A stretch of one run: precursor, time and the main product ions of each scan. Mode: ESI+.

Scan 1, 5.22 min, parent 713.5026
strong (>30%): 124.9773 142.9739 337.2203 381.2318 399.2445 400.2492
medium (5-30%): 138.9951 249.1590 319.2081 321.2246 337.0913 338.2244 367.2491 383.2497

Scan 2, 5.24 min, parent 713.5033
strong (>30%): 124.9769 142.9737 337.2216 381.2332 383.2444 399.2435
medium (5-30%): 151.0340 156.9916 321.2224 335.2044 338.2234 367.2483 397.2285 400.2462

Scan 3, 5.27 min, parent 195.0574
strong (>30%): 138.0256
medium (5-30%): 83.0058 110.0249 122.9988 139.0260 167.9479 195.0586
weak (<5%): 95.0344 132.9148 136.0084

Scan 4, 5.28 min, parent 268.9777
strong (>30%): 104.9441
medium (5-30%): 78.9984 81.0146 95.0359 97.0526 98.9342 109.0525 158.1581 186.9637 212.1175 221.1215 227.9975 267.1372

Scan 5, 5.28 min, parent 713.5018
strong (>30%): 124.9772 142.9727 337.2202 367.2521 381.2307 383.2464 399.2444
medium (5-30%): 138.9947 249.1591 335.2062 337.0920 338.2238 397.2292 400.2481

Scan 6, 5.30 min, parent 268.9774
strong (>30%): 104.9437
medium (5-30%): 95.0324 98.0579 107.9191 109.0544 110.0564 128.9107 135.0731 151.0710 186.9621 209.0498 212.1163 221.1193 225.1647

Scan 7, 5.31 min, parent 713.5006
strong (>30%): 124.9774 142.9742 335.2045 337.2201 367.2528 399.2436
medium (5-30%): 138.9946 156.9922 336.2077 381.2307 383.2506 397.2277 400.2470 401.2402

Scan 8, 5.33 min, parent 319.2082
strong (>30%): 319.2086
medium (5-30%): 134.9560 317.1878

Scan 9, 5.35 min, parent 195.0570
strong (>30%): 138.0250
medium (5-30%): 110.0239 122.9977 139.0295 150.9315 195.0572
weak (<5%): 70.8998 116.9420

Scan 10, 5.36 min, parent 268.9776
strong (>30%): 104.9438
medium (5-30%): 83.0302 95.0352 107.0369 109.0527 121.0554 123.0327 128.9123 186.1848 186.9619 212.1168 221.1245 228.2078 229.2103

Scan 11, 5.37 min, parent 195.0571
strong (>30%): 138.0249
medium (5-30%): 83.0059 110.0230 122.9988 139.0314 195.0560
weak (<5%): 81.9952 108.0081 150.9311

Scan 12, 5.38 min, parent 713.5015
strong (>30%): 142.9726 156.9936 337.2200 367.2514 397.2279 399.2445
medium (5-30%): 124.9781 138.9952 321.2279 337.0910 368.2534 383.2447 400.2483 401.2291

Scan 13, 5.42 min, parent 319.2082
strong (>30%): 319.2085
medium (5-30%): 317.1891
weak (<5%): 104.9419

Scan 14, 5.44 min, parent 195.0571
strong (>30%): 138.0254 195.0573
medium (5-30%): 108.9918 110.0241 122.9977 139.0298 149.9342
weak (<5%): 135.0051

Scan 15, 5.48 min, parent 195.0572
strong (>30%): 138.0254 195.0585
medium (5-30%): 68.9860 108.9897 110.0228 123.0016 139.0269
weak (<5%): 83.0075 150.9368

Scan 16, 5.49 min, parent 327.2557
strong (>30%): 76.9494 94.9646
medium (5-30%): 78.9452 78.9995 95.9655 96.9617 104.9406 108.9834 112.9788 116.9930 309.2409 312.3098 327.2552
weak (<5%): 141.0312

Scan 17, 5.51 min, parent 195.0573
strong (>30%): 138.0253
medium (5-30%): 83.0061 110.0232 122.9984 195.0567
weak (<5%): 149.9327 150.9296

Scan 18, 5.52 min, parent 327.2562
strong (>30%): 76.9485 94.9648 327.2569
medium (5-30%): 60.9482 88.0218 95.0345 95.9652 109.0539 112.9799 116.9918 131.0103 161.0616 309.2459 310.2430

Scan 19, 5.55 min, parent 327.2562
strong (>30%): 76.9485 94.9647 327.2570
medium (5-30%): 78.9643 95.0345 108.9847 112.9807 116.9892 120.9867 123.0723 143.0456 147.0444 309.2423 310.2478

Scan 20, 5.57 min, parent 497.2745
strong (>30%): 441.2088 497.2739
medium (5-30%): 442.2098
weak (<5%): 147.9940 170.9802 186.9626 195.0525 228.9758 385.1374 459.2203 495.2918

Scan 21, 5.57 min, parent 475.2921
strong (>30%): 251.0230 307.0917 363.1596
medium (5-30%): 252.0257 308.0949 364.1636 419.2249 473.3389
weak (<5%): 147.0781 174.9817 253.0322 269.0367 325.1062 365.1665

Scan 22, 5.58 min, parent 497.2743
strong (>30%): 497.2746
medium (5-30%): 441.2086 442.2115
weak (<5%): 104.9428 128.9107 170.9842 186.9639 197.0965 235.0196 331.2108 365.1594 385.1392 459.2175 495.3232

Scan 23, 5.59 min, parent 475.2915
strong (>30%): 251.0232 307.0924 363.1594
medium (5-30%): 252.0260 308.0971 364.1612 419.2272
weak (<5%): 147.0763 253.0288 325.1049 365.1669 381.1690 420.2318 473.3369

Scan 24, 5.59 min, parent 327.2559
strong (>30%): 76.9487 94.9644 327.2588
medium (5-30%): 60.9478 80.8918 95.0343 95.9641 112.9790 116.9911 135.0071 169.0733 173.0646 184.8562 309.2450

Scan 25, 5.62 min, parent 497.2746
strong (>30%): 497.2746
medium (5-30%): 441.2087 442.2126
weak (<5%): 170.9764 186.9592 195.0575 255.0983 309.1039 345.2222 365.1656 385.1421 386.1409 443.2231 459.2202

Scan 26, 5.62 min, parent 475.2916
strong (>30%): 251.0234 307.0920 363.1592
medium (5-30%): 252.0263 308.0954 364.1629 419.2245
weak (<5%): 147.0781 269.0335 309.0990 325.1033 365.1664 381.1720 420.2280

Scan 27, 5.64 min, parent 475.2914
strong (>30%): 251.0234 307.0923 363.1597
medium (5-30%): 252.0272 308.0952 364.1627 419.2251
weak (<5%): 147.0775 174.9818 269.0380 309.0975 365.1669 381.1703 420.2310

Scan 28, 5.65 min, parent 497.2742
strong (>30%): 497.2744
medium (5-30%): 441.2086 442.2121
weak (<5%): 137.0153 186.9656 235.0206 309.1040 345.2249 364.1621 365.1641 385.1416 443.2135 459.2217 495.3272

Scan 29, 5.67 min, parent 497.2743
strong (>30%): 497.2735
medium (5-30%): 441.2096 442.2100
weak (<5%): 104.9425 120.9230 235.0280 309.1077 331.2026 385.1446 386.1434 443.2169 459.2213 495.2650 495.3205

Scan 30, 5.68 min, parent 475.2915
strong (>30%): 251.0240 307.0923 363.1599
medium (5-30%): 252.0267 308.0946 364.1629 419.2262
weak (<5%): 147.0774 269.0378 309.0982 325.1039 365.1669 381.1720 420.2299

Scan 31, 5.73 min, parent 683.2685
strong (>30%): 519.2570 520.2609
medium (5-30%): 337.2204 367.2511 368.2555 538.5130 539.5204
weak (<5%): 124.9785 319.2085 337.0894 385.2598 521.2621 540.5206 681.4186

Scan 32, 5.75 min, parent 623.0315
strong (>30%): 540.0035 623.0330
medium (5-30%): 323.2373 331.9397 393.9613 413.9677 415.9634 455.9810 475.9861 477.9826 541.0059 558.0143
weak (<5%): 289.9242 353.9427

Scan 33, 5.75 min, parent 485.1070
strong (>30%): 485.1057
medium (5-30%): 170.9767 301.0440 345.2231
weak (<5%): 95.0359 104.9443 186.9692 223.0390 225.0366 226.0204 227.0149 239.0695 300.0419 483.2762

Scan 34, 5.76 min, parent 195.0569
strong (>30%): 138.0248 195.0563
medium (5-30%): 83.0039 108.9922 110.0240 122.9987 150.9304
weak (<5%): 139.0283

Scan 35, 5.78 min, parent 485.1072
strong (>30%): 485.1070
medium (5-30%): 301.0432
weak (<5%): 104.9427 170.9818 186.9655 223.0354 224.0449 225.0209 227.0130 284.0162 300.0414 302.0455 345.2259 483.3320

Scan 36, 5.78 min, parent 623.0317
strong (>30%): 477.9845 540.0027 623.0325
medium (5-30%): 331.9384 351.9483 393.9584 413.9678 415.9621 455.9795 457.9745 475.9873 541.0078 558.0129
weak (<5%): 323.2378

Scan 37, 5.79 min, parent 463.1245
strong (>30%): 223.0370 225.0163 299.0440
medium (5-30%): 167.0201 224.0367 226.0175 227.0139 281.0328 283.0109 284.9920 300.0440 301.0416 355.0553
weak (<5%): 297.0656

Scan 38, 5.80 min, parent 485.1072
strong (>30%): 485.1060
medium (5-30%): 225.0317 301.0422
weak (<5%): 80.8924 104.9466 170.9796 186.9641 209.0510 224.0403 293.1577 299.0486 300.0392 345.2219 483.2502

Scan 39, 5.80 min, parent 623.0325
strong (>30%): 540.0032 623.0311
medium (5-30%): 393.9601 413.9684 415.9618 455.9800 475.9899 477.9838 541.0052 558.0140
weak (<5%): 323.2368 331.9381 351.9467 559.0158

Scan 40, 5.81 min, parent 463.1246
strong (>30%): 223.0368 225.0164 299.0434 300.0446
medium (5-30%): 72.9896 167.0192 224.0398 226.0186 227.0142 281.0312 284.9911 297.0639 301.0397 355.0547

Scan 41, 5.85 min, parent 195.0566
strong (>30%): 138.0258 195.0578
medium (5-30%): 110.0229 122.9977 139.0285

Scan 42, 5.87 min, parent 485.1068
strong (>30%): 485.1072
medium (5-30%): 104.9440 137.0163 170.9783 186.9681 301.0359 343.2074
weak (<5%): 128.9104 223.0407 227.0185 299.0522 345.2226 483.3647

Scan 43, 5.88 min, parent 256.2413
strong (>30%): 256.2407
medium (5-30%): 102.0414
weak (<5%): 88.0235 90.9267 104.9435 116.0619 154.1207 172.1348 176.0307

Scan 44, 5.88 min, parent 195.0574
strong (>30%): 110.0240 138.0261
medium (5-30%): 83.0031 122.9988 132.9161 139.0287 195.0570

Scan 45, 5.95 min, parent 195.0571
strong (>30%): 138.0252 195.0590
medium (5-30%): 83.0059 110.0240 139.0301 170.9841
weak (<5%): 108.9928

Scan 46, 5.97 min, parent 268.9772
strong (>30%): 104.9436
medium (5-30%): 81.0152 83.0305 95.0337 109.0532 186.9624
weak (<5%): 107.9206

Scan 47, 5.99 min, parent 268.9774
strong (>30%): 104.9436
medium (5-30%): 81.0143 95.0351 107.9187 109.0549 123.0731 186.9640
weak (<5%): 66.9949 78.9988 91.0076

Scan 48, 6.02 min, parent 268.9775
strong (>30%): 95.0342 104.9437
medium (5-30%): 66.9937 70.9918 81.0146 83.0300 109.0538 186.9622
weak (<5%): 93.0162 97.0488 106.9490 123.0726 128.9119

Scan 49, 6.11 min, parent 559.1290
strong (>30%): 519.2603 559.1271
medium (5-30%): 134.1533 223.0362 225.0354 228.9575 301.0509 357.0609 557.4132
weak (<5%): 104.9468 118.0032 128.9079 285.0090 503.3997

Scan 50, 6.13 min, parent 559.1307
strong (>30%): 559.1291
medium (5-30%): 357.0569 519.2573
weak (<5%): 223.0356 225.0151 228.9574 286.9870 299.0429 301.0427 355.0553 356.0661 358.0533 557.3506 557.4224

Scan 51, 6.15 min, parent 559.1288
strong (>30%): 559.1296
medium (5-30%): 357.0561
weak (<5%): 184.8542 223.0363 224.0354 225.0271 226.0131 227.0154 228.9588 299.0462 300.0482 301.0405 519.2596 557.4069

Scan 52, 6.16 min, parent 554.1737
strong (>30%): 223.0371 225.0165 284.9900 299.0435 355.0571 356.0580
medium (5-30%): 224.0372 226.0166 285.9891 300.0460 301.0396 303.0045 357.0550 371.0907

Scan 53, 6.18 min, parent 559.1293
strong (>30%): 559.1290
medium (5-30%): 357.0541
weak (<5%): 223.0363 224.0368 225.0341 226.0191 227.0120 284.9908 286.9885 299.0431 301.0416 355.0563 356.0589 358.0561

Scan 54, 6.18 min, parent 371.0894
strong (>30%): 284.9911 299.0438
medium (5-30%): 72.9901 91.0048 167.0209 225.0148 266.9792 268.9609 283.0126 285.9905 286.9895 300.0466 301.0410 303.0019

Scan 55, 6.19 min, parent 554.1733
strong (>30%): 223.0373 225.0169 284.9904 299.0432 355.0565
medium (5-30%): 72.9891 224.0381 285.9908 300.0440 301.0421 356.0567 357.0560 371.0904 373.0732

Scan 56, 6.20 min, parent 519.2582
strong (>30%): 519.2573
medium (5-30%): 167.0196 186.9643 299.0445 344.9637 517.3825
weak (<5%): 137.0149 149.0045 152.9670 181.0515 225.0136 283.0093 300.0461 301.0388

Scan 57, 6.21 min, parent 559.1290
strong (>30%): 559.1288
medium (5-30%): 301.0410 357.0550
weak (<5%): 223.0352 224.0387 225.0325 226.0169 227.0147 284.9904 285.9912 286.9854 299.0446 300.0466 358.0569

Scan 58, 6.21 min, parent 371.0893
strong (>30%): 284.9897 285.9883 299.0452
medium (5-30%): 72.9880 91.0046 149.0058 167.0197 266.9768 268.9583 269.9575 286.9854 300.0465 303.0029 368.4140

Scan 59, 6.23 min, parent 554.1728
strong (>30%): 223.0366 225.0161 284.9904 299.0441 355.0571 356.0570
medium (5-30%): 224.0370 285.9914 297.0668 300.0455 303.0003 357.0547 359.0189 371.0907

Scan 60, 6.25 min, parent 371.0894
strong (>30%): 284.9901
medium (5-30%): 72.9886 91.0051 167.0204 266.9765 268.9598 283.0052 284.0138 285.9932 299.0437 300.0487 303.0019 304.0032 368.4124

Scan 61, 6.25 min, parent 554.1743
strong (>30%): 223.0367 225.0178 284.9917 299.0440 355.0559 356.0597
medium (5-30%): 224.0370 226.0178 285.9912 300.0439 301.0429 357.0556 371.0905 372.0919

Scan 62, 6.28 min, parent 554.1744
strong (>30%): 223.0368 225.0165 284.9903 299.0433 355.0565
medium (5-30%): 72.9885 224.0378 226.0169 300.0434 301.0451 303.0021 356.0587 357.0554 371.0913

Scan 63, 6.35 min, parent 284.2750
strong (>30%): 284.2763
medium (5-30%): 88.0224 97.0148 120.9438
weak (<5%): 60.0170 83.0296 111.0406 214.1903 240.2089 282.2770

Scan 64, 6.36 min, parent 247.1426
strong (>30%): 124.0428 148.0478
medium (5-30%): 83.0049 107.0132 165.0769 189.0829 193.0867
weak (<5%): 125.0407

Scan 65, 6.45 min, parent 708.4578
strong (>30%): 566.5483 708.4568
medium (5-30%): 167.9444 287.1763 340.3074 401.1975 423.1792 466.2254 567.5493
weak (<5%): 185.9573 665.4121 666.4084 705.4932 705.5283

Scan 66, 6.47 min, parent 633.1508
strong (>30%): 633.1503
medium (5-30%): 357.0536 631.4657
weak (<5%): 223.0368 225.0355 251.0647 284.9883 286.9928 299.0464 301.0414 355.0540 356.0558 361.0146 373.0925

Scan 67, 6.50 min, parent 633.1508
strong (>30%): 633.1509
medium (5-30%): 357.0536
weak (<5%): 223.0369 225.0345 284.9908 285.9922 299.0432 300.0431 301.0441 355.0546 356.0571 358.0495 361.0116 631.4880

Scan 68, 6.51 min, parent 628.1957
strong (>30%): 223.0372 284.9889 299.0439 355.0562
medium (5-30%): 72.9895 224.0372 225.0168 300.0446 356.0576 357.0552 359.0145 360.0183 371.0883 373.0739

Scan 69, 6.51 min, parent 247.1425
strong (>30%): 124.0427 148.0463
medium (5-30%): 104.9469 125.0439 165.0764 166.9756 184.8581 186.8545

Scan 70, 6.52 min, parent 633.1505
strong (>30%): 633.1506
medium (5-30%): 357.0558
weak (<5%): 223.0370 224.0380 225.0334 284.9893 286.9893 299.0441 300.0466 301.0417 355.0570 356.0578 358.0565 361.0149

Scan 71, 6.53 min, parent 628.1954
strong (>30%): 223.0364 284.9902 299.0430 355.0566 356.0577
medium (5-30%): 224.0378 225.0166 300.0440 301.0424 357.0573 359.0155 360.0149 371.0889 429.0818

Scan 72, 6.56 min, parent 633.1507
strong (>30%): 633.1508
medium (5-30%): 357.0560
weak (<5%): 223.0377 224.0372 225.0339 284.9903 286.9881 299.0442 300.0468 301.0423 355.0557 356.0573 358.0563 361.0104

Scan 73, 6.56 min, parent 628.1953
strong (>30%): 223.0372 284.9904 299.0443 355.0571 356.0578
medium (5-30%): 167.0205 224.0373 225.0165 300.0447 301.0415 357.0560 359.0162 371.0893 429.0790

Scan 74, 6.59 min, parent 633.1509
strong (>30%): 633.1505
medium (5-30%): 357.0541
weak (<5%): 223.0383 224.0380 225.0301 285.9913 286.9888 299.0430 300.0449 301.0433 355.0572 356.0555 358.0518 361.0130

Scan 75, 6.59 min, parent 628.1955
strong (>30%): 223.0373 284.9896 299.0437 355.0570 356.0580
medium (5-30%): 224.0381 225.0167 285.9911 300.0440 301.0408 357.0554 359.0164 360.0168 371.0886

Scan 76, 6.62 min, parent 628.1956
strong (>30%): 223.0368 284.9911 299.0435 355.0564
medium (5-30%): 167.0190 224.0382 225.0175 300.0461 301.0401 356.0574 357.0544 359.0150 360.0186 371.0878

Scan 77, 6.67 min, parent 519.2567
strong (>30%): 519.2579
medium (5-30%): 516.3959 517.4147
weak (<5%): 123.0749 184.8561 186.9645 251.1127 253.1195 291.1695 516.4446 517.4595

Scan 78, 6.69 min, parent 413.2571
strong (>30%): 301.1236 329.2291 413.2579
medium (5-30%): 104.9443 122.9973 170.9720 186.9606 188.9837 209.0483 223.0702 255.1002 353.0733 373.3148 411.3351

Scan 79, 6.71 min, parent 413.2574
strong (>30%): 301.1245 413.2577
medium (5-30%): 184.8548 188.9844 189.9880 302.1271 329.2282 330.2347 411.3343
weak (<5%): 122.9991 138.0263 249.0939

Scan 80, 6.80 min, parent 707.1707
strong (>30%): 707.1710
medium (5-30%): 566.5497
weak (<5%): 184.8567 225.0318 299.0428 301.0416 355.0576 356.0556 357.0523 359.0135 361.0079 401.1956 466.2253 567.5559

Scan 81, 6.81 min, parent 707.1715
strong (>30%): 707.1716
medium (5-30%): 566.5477
weak (<5%): 223.0347 284.9909 299.0461 301.0460 355.0547 356.0589 357.0552 358.0571 361.0118 401.1960 466.2263 567.5522

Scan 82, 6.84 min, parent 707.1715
strong (>30%): 707.1711
weak (<5%): 223.0375 299.0436 300.0439 301.0417 355.0568 356.0574 357.0534 359.0122 360.0145 361.0144 373.0867 431.0780 566.5485

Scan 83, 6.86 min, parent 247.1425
strong (>30%): 124.0427
medium (5-30%): 80.8923 83.0078 104.9444 107.0123 107.9187 148.0462 166.9757 184.8577

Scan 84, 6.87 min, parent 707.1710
strong (>30%): 707.1708
weak (<5%): 223.0376 225.0192 299.0442 300.0434 301.0419 355.0573 356.0574 357.0536 358.0551 359.0171 360.0158 361.0151 373.0857

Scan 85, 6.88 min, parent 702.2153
strong (>30%): 223.0370 299.0440 355.0565 356.0575 359.0150
medium (5-30%): 167.0198 225.0156 284.9907 297.0634 300.0445 357.0542 360.0155 371.0893 429.0798

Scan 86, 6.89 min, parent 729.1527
strong (>30%): 285.0193 467.0951 468.0951 541.1178 685.4368 686.4427
medium (5-30%): 210.9897 286.0202 359.0432 469.0927 542.1190 543.1178 687.4421 729.1536

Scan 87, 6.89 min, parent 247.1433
strong (>30%): 124.0422
medium (5-30%): 83.0068 104.9440 107.0114 125.0467 148.0478 165.0761 167.0341 184.8572

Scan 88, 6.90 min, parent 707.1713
strong (>30%): 707.1713
weak (<5%): 223.0366 225.0203 284.9909 299.0455 300.0451 301.0417 355.0570 356.0568 357.0546 358.0563 360.0158 361.0145 373.0858

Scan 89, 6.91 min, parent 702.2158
strong (>30%): 223.0373 299.0440 355.0569 356.0573 359.0153
medium (5-30%): 167.0197 225.0173 284.9900 297.0648 300.0442 357.0546 360.0161 371.0892 429.0795

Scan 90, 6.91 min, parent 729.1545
strong (>30%): 285.0184 467.0951 468.0981 541.1191 685.4388 686.4394
medium (5-30%): 286.0193 359.0452 469.0916 542.1194 543.1156 588.5320 687.4451 729.1533

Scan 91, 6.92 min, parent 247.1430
strong (>30%): 124.0430 148.0480
medium (5-30%): 80.8918 83.0082 104.9445 107.0133 165.0800 184.8545

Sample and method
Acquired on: impact HD
Run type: blank
Title: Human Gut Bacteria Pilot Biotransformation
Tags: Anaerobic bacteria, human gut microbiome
